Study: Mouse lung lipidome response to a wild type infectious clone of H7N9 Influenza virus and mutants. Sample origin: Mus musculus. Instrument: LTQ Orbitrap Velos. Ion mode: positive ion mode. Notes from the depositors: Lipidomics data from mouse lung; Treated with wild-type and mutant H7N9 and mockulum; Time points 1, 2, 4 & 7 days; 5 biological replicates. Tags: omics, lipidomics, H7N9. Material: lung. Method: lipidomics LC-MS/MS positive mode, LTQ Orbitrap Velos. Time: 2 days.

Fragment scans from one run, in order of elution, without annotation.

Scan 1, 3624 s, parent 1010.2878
281.0056 32
341.0886 45
355.0523 63
371.1311 100
429.1658 44
445.2338 87
519.0443 34
727.5747 48
728.5867 86
991.8683 42

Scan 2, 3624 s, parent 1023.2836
388.1361 40
414.2815 51
627.6233 43
742.6112 48
839.8229 83
938.8064 44
991.0371 47
993.2339 46
1004.9277 100
1005.7198 66

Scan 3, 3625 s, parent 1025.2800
433.4298 70
831.7072 100
881.8942 63
895.9624 74
909.7262 76
940.6132 56
967.9139 92
978.8988 63
982.0156 57
1007.0695 67

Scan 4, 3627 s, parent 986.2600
341.1444 61
343.1431 49
355.1271 61
356.0667 57
357.0912 86
372.1971 65
373.1104 100
430.1738 57
446.1302 64
447.2886 99

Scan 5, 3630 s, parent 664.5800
288.2173 6
341.3193 23
342.3161 44
343.3314 27
552.3765 10
607.4156 9
608.4318 70
629.6085 22
646.6471 13
647.5911 100

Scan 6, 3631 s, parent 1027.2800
342.1823 40
456.2389 40
667.6439 37
784.8372 100
893.9469 36
968.6499 47
973.7645 44
983.1796 49
1009.4888 55
1010.2340 88

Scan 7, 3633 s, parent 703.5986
184.0733 100
339.2900 13
340.2930 14

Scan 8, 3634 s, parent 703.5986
184.0013 69
339.2504 23
340.2731 31
364.2596 95
365.2701 100
390.3127 17
391.3378 19
605.5553 5
643.6698 5
685.6132 62

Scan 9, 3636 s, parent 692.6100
184.0864 32
341.4157 18
342.4154 19
551.5038 46
629.6680 26
647.5316 96
673.9572 30
674.6750 100
675.7068 18
692.6105 70

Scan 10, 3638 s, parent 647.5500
270.1497 14
287.1905 44
288.1815 61
289.1874 35
341.2667 27
342.2548 50
343.2470 29
362.2358 14
363.3174 12
629.5582 100

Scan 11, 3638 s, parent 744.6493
184.0095 45
603.5846 100
604.2168 4
684.7091 5
685.6006 7
726.7518 8

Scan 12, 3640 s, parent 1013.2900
282.0480 27
371.1122 37
373.1843 26
446.1335 51
447.2053 24
881.9133 23
949.9656 31
952.3226 30
995.2266 42
995.9303 100
